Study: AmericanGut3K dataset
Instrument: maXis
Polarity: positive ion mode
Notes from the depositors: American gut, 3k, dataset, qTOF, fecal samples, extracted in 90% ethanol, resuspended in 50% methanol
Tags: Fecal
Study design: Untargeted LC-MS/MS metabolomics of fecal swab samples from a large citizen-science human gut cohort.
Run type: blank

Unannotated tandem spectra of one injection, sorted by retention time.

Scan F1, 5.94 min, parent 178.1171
149.1013 16
140.9913 16
136.0821 26
119.0478 100
118.0433 14
91.0517 23

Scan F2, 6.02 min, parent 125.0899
120.9814 61
115.9425 72
98.0592 69
84.9607 69
83.0597 100
82.0606 78

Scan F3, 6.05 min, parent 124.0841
124.0867 100
105.0320 8
83.0606 5

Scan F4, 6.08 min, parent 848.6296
848.6354 100
844.5378 27
831.4606 27
809.0875 21
808.0054 20
761.9426 20
747.0326 42
624.8768 18
622.0508 20
551.8088 17
548.6741 24
537.7894 16
523.4373 20
513.1181 23
429.7592 16
335.7994 19
184.9506 20
183.0007 19
175.1318 22
142.9463 15
131.0742 22
117.0900 63

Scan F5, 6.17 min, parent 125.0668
107.0606 58
84.9589 100
84.0399 89

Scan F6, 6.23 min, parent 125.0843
125.0815 100
107.0575 32
98.0577 31
84.9542 31
83.0617 86

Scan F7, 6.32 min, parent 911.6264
911.6348 100
908.6990 6
907.7306 5
907.6678 4
879.0944 4
867.1635 6
846.1198 4
809.5328 4
664.2234 4
575.0737 4
559.0565 5
447.3089 5
446.7773 4
347.1316 4
337.2701 4
326.9743 4
317.2039 4
289.1732 4
239.0825 5
224.8597 4
126.9503 5
81.0709 4

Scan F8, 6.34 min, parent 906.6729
906.6780 100
904.5731 51
902.5393 25
902.4647 23
891.6197 35
879.0002 24
849.5179 22
660.9039 30
514.8469 33
487.3326 24
484.3224 33
482.2726 39
448.2702 27
339.2713 34
233.1775 20
225.0426 23
162.0532 39
125.0587 27
117.0925 70

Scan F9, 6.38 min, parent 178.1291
161.0545 31
154.9274 32
135.9282 35
119.0487 100
91.0557 66

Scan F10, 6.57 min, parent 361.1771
361.1786 100
359.2613 15
321.2438 6
314.8641 5
305.8678 5
288.0562 6
256.8712 4
213.1131 5
203.0511 6
187.1073 7
177.0602 9
107.9632 6
95.0839 8

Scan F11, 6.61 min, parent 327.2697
327.2724 100
325.1190 9
311.2747 5
308.2050 7
293.2772 6
292.8042 6
291.2597 5
221.1385 6
205.1142 6
190.9806 8
184.1210 7
145.0715 6
137.1389 6
136.1233 7
133.0845 6
119.0512 6
109.0294 7
106.9702 9
106.0838 7
97.1033 6
83.0859 12
77.0062 19

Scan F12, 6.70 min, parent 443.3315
443.3349 100
441.3147 5
428.7197 4
426.7641 4
409.1025 6
403.1714 8
402.2472 5
401.2441 5
325.2163 6
319.1896 5
303.0987 4
283.1680 4
265.9174 6
233.1717 5
201.8638 5
117.0906 6
112.0046 5
80.9498 5

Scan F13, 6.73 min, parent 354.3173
354.3214 74
339.3428 20
332.3001 35
331.3024 100
326.8570 18
313.2951 64
295.1894 37
275.2426 29
264.8661 22
230.1400 23
227.0606 17
147.0836 26
131.0904 49
127.1453 30
127.0924 33
117.0691 21
103.0592 39
101.0612 25
99.1185 19
99.0629 31
83.0842 34
77.0058 97

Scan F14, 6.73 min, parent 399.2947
366.9947 62
365.2393 67
325.8378 49
306.2424 59
281.8762 59
274.1024 77
251.9348 56
236.1174 54
213.0768 56
209.0356 49
186.0190 41
179.0212 46
163.1116 56
137.8372 100
135.9657 46
115.9618 59

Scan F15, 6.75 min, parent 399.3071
399.3040 100
397.2946 5
397.2447 5
377.9954 5
357.2693 5
329.1999 5
296.2900 5
261.1457 6
232.0993 6
164.9667 4
133.0824 5
111.1136 6
80.9526 7

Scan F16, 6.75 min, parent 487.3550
487.3622 100
471.7220 6
428.9031 5
401.8242 5
401.1627 4
390.9433 4
374.9554 6
345.2418 4
326.9909 5
312.2533 4
255.2312 4
250.1376 5
214.0376 4
186.9073 7
146.0659 4
145.9679 5
142.9443 5
140.0745 6

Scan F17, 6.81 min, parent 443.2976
443.2929 100
441.3148 100
425.3045 59
348.2897 82
340.9316 59
312.8648 51
263.0120 95
187.1444 62

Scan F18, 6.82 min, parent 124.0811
113.9671 100

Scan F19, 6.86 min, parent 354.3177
336.2993 17
335.2818 17
332.3098 37
331.6944 19
331.3065 100
324.9703 19
313.2878 48
313.1576 22
239.1911 17
229.1784 15
227.0583 17
205.2008 16
158.1105 20
143.0930 16
131.0905 24
103.0588 21
99.0770 17
95.0187 19
93.0407 28
79.0599 18
78.0072 28
77.0051 16

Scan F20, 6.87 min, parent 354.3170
354.3156 36
351.3982 16
337.0522 17
336.9852 12
332.3067 33
331.3057 100
327.1909 14
322.1522 14
314.2913 12
308.8954 16
296.2858 16
295.2860 34
286.8968 20
261.0652 13
216.9240 22
198.0195 15
149.0165 12
147.0862 14
101.0446 19
95.0178 15
79.0213 16
75.0225 15

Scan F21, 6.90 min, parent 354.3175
349.3143 18
333.2970 20
331.3006 100
327.8856 27
315.2781 15
313.2977 57
270.9557 21
270.8701 21
234.8820 21
230.1458 24
216.0344 19
155.0396 21
153.0938 16
147.0847 27
117.0807 25
113.0757 34
111.0600 19
99.0638 16
95.0176 26
93.0380 23

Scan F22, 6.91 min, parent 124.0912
124.0874 100
84.0624 3
83.0607 7

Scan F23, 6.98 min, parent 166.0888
162.0123 16
152.9627 15
148.0890 20
125.0786 43
124.0867 100
123.0784 19
121.0634 29
94.0804 28

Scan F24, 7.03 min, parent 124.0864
124.0869 100
107.0611 3

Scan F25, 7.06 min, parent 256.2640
256.2650 100
254.1522 9
240.2666 5
239.1484 5
238.2517 10
232.1372 10
231.8944 10
231.8633 6
230.2893 5
214.1147 5
211.1069 8
180.9865 8
173.0907 5
169.1611 8
125.1064 8
115.0790 7
88.0748 12
86.0606 6
80.9480 6

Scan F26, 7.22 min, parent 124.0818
107.0431 72
83.0599 100
79.0525 57

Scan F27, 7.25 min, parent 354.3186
352.2098 12
334.3111 9
332.3074 38
331.3040 100
327.3286 9
315.2938 9
314.2929 17
313.2914 18
313.2548 9
311.2769 9
296.2872 9
230.1412 12
184.1005 9
129.0737 10
127.0960 8
121.0707 11
117.0769 18
112.9047 12
111.1213 12
102.0374 10
85.0992 8
75.0260 9

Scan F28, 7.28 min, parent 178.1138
138.1019 86
136.0863 83
134.0699 100
131.0823 62
124.0929 72
119.0465 93
91.0541 76

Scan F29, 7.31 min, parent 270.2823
270.2804 100
268.2690 6
253.2210 9
241.1025 8
231.1404 7
197.0944 8
168.0323 5
158.1534 5
130.1196 7
97.1006 11

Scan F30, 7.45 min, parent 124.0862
124.0865 100
107.0614 4
